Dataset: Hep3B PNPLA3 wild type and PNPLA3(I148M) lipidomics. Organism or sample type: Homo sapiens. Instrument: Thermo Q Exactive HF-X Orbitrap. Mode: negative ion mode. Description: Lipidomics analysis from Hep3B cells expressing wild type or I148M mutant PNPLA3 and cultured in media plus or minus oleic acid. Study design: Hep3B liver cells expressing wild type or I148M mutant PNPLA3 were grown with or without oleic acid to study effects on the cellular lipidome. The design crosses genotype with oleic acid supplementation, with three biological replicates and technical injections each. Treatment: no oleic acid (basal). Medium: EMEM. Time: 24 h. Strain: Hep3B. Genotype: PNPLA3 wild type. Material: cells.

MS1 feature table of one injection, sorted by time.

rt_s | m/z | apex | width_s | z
691 | 1540.0549 | 7.5e4 | 4 | -
692 | 397.3687 | 8.3e4 | 24 | -
693 | 844.4658 | 1.7e5 | 7 | 1
693 | 1430.0192 | 1.7e5 | 3 | -
693 | 850.4836 | 1.6e5 | 10 | -
694 | 894.5474 | 1.3e5 | 12 | 1
694 | 1447.0548 | 1.2e5 | 4 | -
694 | 939.5400 | 1.1e5 | 4 | -
694 | 297.1531 | 7.1e4 | 19 | -
694 | 1499.0868 | 2.5e5 | 11 | -
694 | 831.6478 | 8.9e4 | 13 | -
695 | 1568.0897 | 3.2e5 | 10 | 1
695 | 1526.0378 | 1.8e5 | 6 | 1
695 | 219.8782 | 8.7e4 | 23 | -
695 | 727.5998 | 6.5e4 | 12 | -
696 | 895.4871 | 1.2e5 | 11 | -
696 | 1456.0357 | 1.1e5 | 7 | 1
696 | 736.5830 | 1.0e5 | 17 | -
696 | 715.6112 | 9.6e4 | 10 | -
696 | 673.4810 | 8.0e4 | 8 | -
697 | 299.9189 | 2.2e5 | 8 | -
697 | 1622.0596 | 2.0e5 | 6 | 1
697 | 226.9782 | 1.7e5 | 9 | -
697 | 811.6218 | 1.4e5 | 6 | -
697 | 810.9512 | 1.3e5 | 9 | -
697 | 202.6322 | 1.3e5 | 9 | -
697 | 719.5863 | 1.2e5 | 8 | 1
697 | 220.8772 | 1.0e5 | 10 | -
697 | 1576.0532 | 1.0e5 | 7 | -
697 | 803.8404 | 7.7e4 | 5 | -
697 | 202.8833 | 7.7e4 | 6 | -
698 | 1552.0564 | 3.1e5 | 8 | 1
698 | 723.4977 | 2.4e5 | 7 | 1
698 | 900.4979 | 2.1e5 | 10 | 1
698 | 870.4816 | 1.4e5 | 10 | -
698 | 740.1576 | 1.1e5 | 8 | -
698 | 1500.0898 | 1.1e5 | 11 | -
698 | 810.9727 | 8.3e4 | 7 | -
698 | 702.5887 | 8.1e4 | 9 | -
698 | 811.1101 | 8.1e4 | 7 | -
698 | 848.4866 | 8.1e4 | 7 | -
698 | 1572.0443 | 7.9e4 | 4 | -
698 | 854.5136 | 7.5e4 | 3 | -
698 | 1566.0711 | 6.3e4 | 9 | -
699 | 763.6019 | 1.8e5 | 11 | -
699 | 1594.1040 | 1.8e5 | 10 | 1
699 | 1542.0723 | 1.4e5 | 11 | 1
699 | 876.4986 | 1.3e5 | 9 | -
699 | 1574.0423 | 1.0e5 | 7 | -
699 | 1483.0556 | 9.7e4 | 7 | -
699 | 860.5861 | 9.0e4 | 10 | -
699 | 482.3358 | 6.9e4 | 12 | -
700 | 894.4823 | 2.9e5 | 10 | -
700 | 747.6159 | 2.7e5 | 38 | -
700 | 473.2826 | 1.9e5 | 13 | -
700 | 1578.0712 | 1.2e5 | 4 | 1
700 | 742.6315 | 1.1e5 | 13 | -
700 | 900.5695 | 1.1e5 | 5 | -
700 | 236.1051 | 1.1e5 | 10 | -
700 | 817.2991 | 9.2e4 | 6 | -
700 | 1649.0819 | 9.0e4 | 5 | -
700 | 202.6375 | 7.3e4 | 9 | -
700 | 735.5814 | 1.8e5 | 16 | -
700 | 778.6370 | 1.3e5 | 14 | -
700 | 795.6345 | 9.9e4 | 17 | -
700 | 1530.0705 | 8.6e4 | 5 | -
700 | 841.5329 | 7.3e4 | 9 | -
700 | 407.1687 | 6.4e4 | 8 | -
700 | 527.4668 | 6.3e4 | 17 | -
701 | 339.1998 | 8.7e4 | 20 | -
701 | 926.5148 | 8.5e4 | 4 | -
701 | 509.4939 | 6.8e4 | 4 | -
701 | 814.5019 | 5.7e4 | 6 | -
702 | 214.4315 | 1.6e5 | 11 | -
702 | 904.5328 | 1.1e5 | 13 | 1
702 | 1648.0775 | 1.1e5 | 5 | -
703 | 1563.1307 | 1.7e5 | 8 | 1
703 | 705.5274 | 1.3e5 | 10 | -
703 | 890.5921 | 8.4e4 | 9 | -
703 | 732.4837 | 5.7e4 | 7 | -
704 | 1589.1487 | 1.3e5 | 8 | 1
704 | 865.5204 | 8.2e4 | 5 | -
704 | 495.4785 | 7.0e4 | 11 | -
705 | 1529.1470 | 1.0e5 | 11 | -
706 | 933.5790 | 1.6e5 | 13 | -
706 | 787.5723 | 1.2e5 | 8 | -
706 | 748.6154 | 6.5e4 | 12 | -
706 | 468.4505 | 6.1e4 | 9 | -
706 | 796.6391 | 6.0e4 | 5 | -
706 | 297.1620 | 5.7e4 | 6 | -
707 | 798.0161 | 1.6e5 | 13 | -
707 | 1555.1642 | 1.4e5 | 11 | 1
707 | 927.5614 | 1.4e5 | 8 | 1
707 | 791.0813 | 1.4e5 | 8 | -
707 | 1517.1454 | 1.3e5 | 5 | -
707 | 804.2096 | 1.3e5 | 9 | -
708 | 1586.1304 | 1.3e5 | 14 | -
708 | 795.5879 | 1.2e5 | 15 | -
708 | 798.0388 | 8.9e4 | 7 | -
708 | 835.5729 | 8.2e4 | 16 | -
